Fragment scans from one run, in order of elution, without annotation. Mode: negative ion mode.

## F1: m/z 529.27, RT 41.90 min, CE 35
178.98 15
247.11 7
324.97 3
326.83 2
348.95 3
350.73 3
353.00 2
416.95 2
427.22 23
459.94 11
460.86 100
461.86 15
469.88 16
470.91 22
472.16 6
472.96 15
481.85 8
482.88 9
483.79 7
484.89 4
500.07 4
511.15 4

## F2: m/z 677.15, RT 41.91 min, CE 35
353.08 3
496.97 5
515.02 100
516.09 25
608.53 3
609.49 3
629.67 2
630.58 3

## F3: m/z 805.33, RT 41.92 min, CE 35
623.05 15
624.15 8
641.15 13
642.15 10
643.13 100
644.07 18
685.28 2
757.51 2
758.29 6
759.08 3
771.15 7
772.56 5
773.20 30
774.30 14
785.72 2

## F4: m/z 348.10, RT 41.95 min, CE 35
206.98 100
208.10 4
278.90 6
280.93 3
290.97 37
304.02 97
305.03 7

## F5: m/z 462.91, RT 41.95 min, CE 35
161.07 3
162.84 3
218.91 6
221.00 4
286.83 3
394.79 6
403.21 5
404.06 19
404.84 100
405.76 15
416.18 3
417.90 3

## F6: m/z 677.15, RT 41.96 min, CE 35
496.99 6
515.03 100
516.05 21
629.91 4
630.69 2
631.59 3
658.99 2

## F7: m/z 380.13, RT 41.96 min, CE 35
242.77 3
264.95 38
265.99 6
302.04 100
303.00 17
310.71 6
322.93 2
334.90 2
345.85 3

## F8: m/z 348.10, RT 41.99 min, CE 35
206.99 100
208.00 5
278.90 7
280.91 4
290.81 41
304.02 98
305.07 7

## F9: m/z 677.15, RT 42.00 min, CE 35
353.12 4
496.99 5
513.13 2
514.98 100
515.97 27
629.82 2
630.76 4
659.19 3

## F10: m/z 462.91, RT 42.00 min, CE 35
161.00 2
162.90 3
218.86 6
220.87 5
394.87 5
403.18 4
404.07 23
404.81 100
405.84 19
415.94 4
417.94 2
418.98 2

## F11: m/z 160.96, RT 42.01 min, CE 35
59.06 2
70.91 4
88.89 1
115.98 2
118.95 3
124.88 44
125.80 2
131.01 1
131.86 1
140.96 2
142.99 3
160.88 100

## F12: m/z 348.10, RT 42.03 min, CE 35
207.01 94
208.02 6
278.91 5
280.88 2
290.88 38
304.04 100
305.14 8
320.79 2

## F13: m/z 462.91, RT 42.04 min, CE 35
219.02 6
220.86 4
403.71 12
404.77 100
405.86 17
415.89 4
416.90 2

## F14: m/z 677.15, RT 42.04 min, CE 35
353.10 2
496.90 3
514.99 100
516.07 22
591.67 2
608.62 2
629.81 2
630.78 3
659.05 3

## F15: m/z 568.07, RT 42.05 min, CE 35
207.01 18
218.91 5
304.00 19
322.80 4
347.91 100
432.76 4
484.88 7
498.97 7
499.87 5
500.87 14
508.98 5
519.92 2
520.91 8
521.87 9
523.32 8
524.61 7
550.01 2

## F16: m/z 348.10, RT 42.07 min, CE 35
206.93 89
208.04 6
278.89 7
290.81 38
303.99 100
305.01 10

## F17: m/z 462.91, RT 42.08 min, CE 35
161.03 3
218.94 7
220.92 8
286.79 3
394.98 5
403.01 4
404.06 17
404.84 100
405.85 15
415.90 3
417.01 3

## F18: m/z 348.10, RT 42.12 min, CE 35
206.99 100
208.01 4
278.96 7
280.90 3
290.89 38
303.99 97
305.08 6

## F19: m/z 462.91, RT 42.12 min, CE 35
160.95 2
218.88 4
219.95 2
220.99 6
394.89 4
403.87 12
404.81 100
405.87 20
415.76 3

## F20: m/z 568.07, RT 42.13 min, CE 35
207.07 16
218.93 3
304.03 27
322.82 3
324.83 6
347.90 100
348.89 4
405.30 3
432.69 2
485.14 3
497.93 2
499.09 4
500.85 14
506.34 2
508.55 8
510.90 7
520.78 7
521.79 12
522.89 6
544.68 4
545.57 3
549.13 4

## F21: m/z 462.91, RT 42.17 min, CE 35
160.98 3
218.88 5
220.91 4
286.83 2
394.94 5
403.89 12
404.81 100
405.82 13
415.79 3

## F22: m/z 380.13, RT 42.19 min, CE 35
242.87 4
265.09 28
266.12 4
301.99 100
303.15 15
306.14 3
310.82 4
320.79 3
322.94 3
334.88 2
336.97 3

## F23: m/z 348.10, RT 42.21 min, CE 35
207.00 95
208.05 4
278.93 9
280.98 4
290.90 37
304.04 100
304.98 7

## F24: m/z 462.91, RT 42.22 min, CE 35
161.10 2
162.81 3
218.97 7
220.94 8
394.58 3
402.86 4
404.05 21
404.81 100
405.82 17
415.69 4
418.00 3

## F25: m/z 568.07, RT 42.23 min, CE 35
207.00 20
219.00 3
303.98 21
322.85 4
324.94 5
347.80 100
348.91 5
430.88 4
482.62 3
487.30 2
498.78 7
500.15 4
500.99 13
508.88 8
510.85 2
520.59 4
521.20 4
521.83 14
522.83 5
524.01 3
524.69 4
544.52 3

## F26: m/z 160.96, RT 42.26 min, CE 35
59.00 5
88.96 5
112.71 3
116.98 10
124.97 64
125.75 5
129.85 5
131.03 6
132.96 5
133.65 5
143.00 10
160.95 100

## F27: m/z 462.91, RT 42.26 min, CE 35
160.79 3
162.93 2
218.81 7
220.90 6
402.83 3
404.08 17
404.83 100
405.91 14
415.82 4
417.86 3

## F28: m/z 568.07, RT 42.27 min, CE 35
207.13 21
218.88 3
304.13 19
322.77 4
347.94 100
348.91 5
416.12 2
432.73 2
498.96 7
500.67 11
508.82 5
509.49 2
510.83 5
520.65 8
521.61 5
522.40 4
523.14 2
548.62 4

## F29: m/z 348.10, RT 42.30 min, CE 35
206.97 89
207.98 3
278.86 6
280.97 3
290.86 36
303.96 100
305.04 5

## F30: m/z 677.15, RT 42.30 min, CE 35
496.91 6
515.01 100
516.02 23
573.02 2
629.56 2
630.78 3

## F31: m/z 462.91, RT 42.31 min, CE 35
218.91 4
220.96 4
394.82 5
404.71 100
405.89 14
415.85 2
417.98 2

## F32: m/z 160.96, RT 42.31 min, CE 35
58.87 1
70.91 2
82.99 1
84.91 2
88.81 1
113.01 3
115.01 3
115.99 2
120.04 1
124.81 40
125.87 6
127.10 4
131.02 5
133.02 3
141.78 2
142.89 7
160.82 100

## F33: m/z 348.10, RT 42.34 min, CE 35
206.92 100
207.99 4
278.88 6
280.95 3
290.80 38
303.97 96
305.02 5

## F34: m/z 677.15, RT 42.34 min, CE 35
496.86 5
515.00 100
516.04 25

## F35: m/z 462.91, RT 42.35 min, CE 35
218.89 7
221.00 4
394.84 6
403.09 4
404.09 24
404.80 100
405.77 21
415.78 3
417.17 2

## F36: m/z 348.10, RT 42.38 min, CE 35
206.95 100
207.99 6
278.86 6
281.04 3
290.91 42
304.06 99
305.16 8

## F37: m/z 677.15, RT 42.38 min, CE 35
353.11 2
497.04 4
514.98 100
515.99 23

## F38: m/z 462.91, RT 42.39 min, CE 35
161.00 3
218.92 7
220.96 4
394.67 5
403.95 15
404.84 100
405.83 17
415.91 3
417.84 2

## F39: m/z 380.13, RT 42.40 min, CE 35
242.82 4
265.04 38
265.98 5
302.09 100
303.16 15
306.15 2
310.79 3
334.79 2
345.99 4

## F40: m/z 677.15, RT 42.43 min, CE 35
497.00 5
514.99 100
516.08 23

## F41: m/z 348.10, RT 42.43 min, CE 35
206.95 99
207.94 5
278.79 7
280.90 3
290.85 38
304.00 100
304.95 7

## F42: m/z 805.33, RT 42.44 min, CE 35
625.10 3
641.09 5
643.05 100
644.08 6

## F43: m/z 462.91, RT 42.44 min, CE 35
160.89 3
218.95 3
220.93 6
394.97 5
403.79 14
404.76 100
405.80 18
415.94 3

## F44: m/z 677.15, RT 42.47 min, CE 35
497.04 5
514.98 100
516.06 25

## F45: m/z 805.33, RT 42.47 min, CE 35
625.05 4
641.11 2
643.08 100
644.06 5
685.20 3

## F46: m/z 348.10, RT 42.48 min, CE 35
161.04 3
206.99 92
208.05 4
278.91 6
280.96 4
290.85 37
300.70 2
303.98 100
305.08 5
320.91 2

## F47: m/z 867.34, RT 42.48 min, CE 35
422.56 7
507.04 22
508.04 8
524.74 18
525.67 10
643.08 6
665.32 6
668.05 100
669.13 20
704.35 5
705.10 31
706.02 12
709.97 81
711.00 23
712.19 6
727.97 6
747.14 9
792.00 5
805.01 8
818.84 5
819.98 10
821.00 6

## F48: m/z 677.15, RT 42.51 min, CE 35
497.01 4
514.96 100
516.08 25

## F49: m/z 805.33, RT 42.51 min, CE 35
610.99 2
624.98 3
643.14 100
644.16 10
685.16 2

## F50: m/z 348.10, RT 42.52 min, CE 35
161.07 3
207.02 100
208.13 4
278.99 5
280.92 3
290.87 34
304.08 96
305.08 6

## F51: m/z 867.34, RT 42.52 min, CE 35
464.98 11
506.96 18
524.83 29
526.78 7
582.11 12
643.20 10
659.12 8
668.09 100
669.20 24
670.08 7
705.19 48
706.17 14
710.02 85
711.05 18
744.92 9
747.31 13
805.06 11
819.52 11
820.48 10
821.35 8
834.93 9
847.13 9

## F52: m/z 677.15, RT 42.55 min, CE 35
496.86 5
515.02 100
516.00 25

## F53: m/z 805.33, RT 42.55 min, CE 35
611.15 3
625.20 3
641.08 2
643.12 100
644.17 4
685.25 3

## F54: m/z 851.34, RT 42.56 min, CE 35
414.96 18
525.12 19
629.03 18
687.27 46
689.23 61
699.00 27
759.90 45
780.62 19
782.50 75
783.95 31
802.93 76
803.63 88
804.46 73
805.40 100
806.41 67
811.26 23
814.11 26
818.16 78
820.27 26
829.10 29
830.87 22
833.27 43

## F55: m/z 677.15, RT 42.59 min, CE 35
497.09 5
514.99 100
516.03 24

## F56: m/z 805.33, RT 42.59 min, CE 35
625.13 4
641.11 4
643.09 100
644.14 4
685.24 2

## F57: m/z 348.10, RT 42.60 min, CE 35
161.10 4
206.95 100
208.00 3
278.91 5
280.95 3
290.82 40
303.99 98
304.99 6

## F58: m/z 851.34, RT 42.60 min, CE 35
589.81 35
591.97 35
640.28 36
657.03 28
684.16 33
684.97 40
687.10 36
689.02 33
713.67 100
715.94 29
727.32 43
729.03 35
780.95 29
802.56 51
803.53 87
804.83 58
805.72 77
818.18 42
819.36 43
830.82 44
832.38 29
833.09 30

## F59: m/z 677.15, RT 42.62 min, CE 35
496.90 5
515.00 100
516.02 21

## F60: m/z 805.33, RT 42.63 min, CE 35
611.29 3
625.16 4
641.12 6
643.08 100
644.09 9
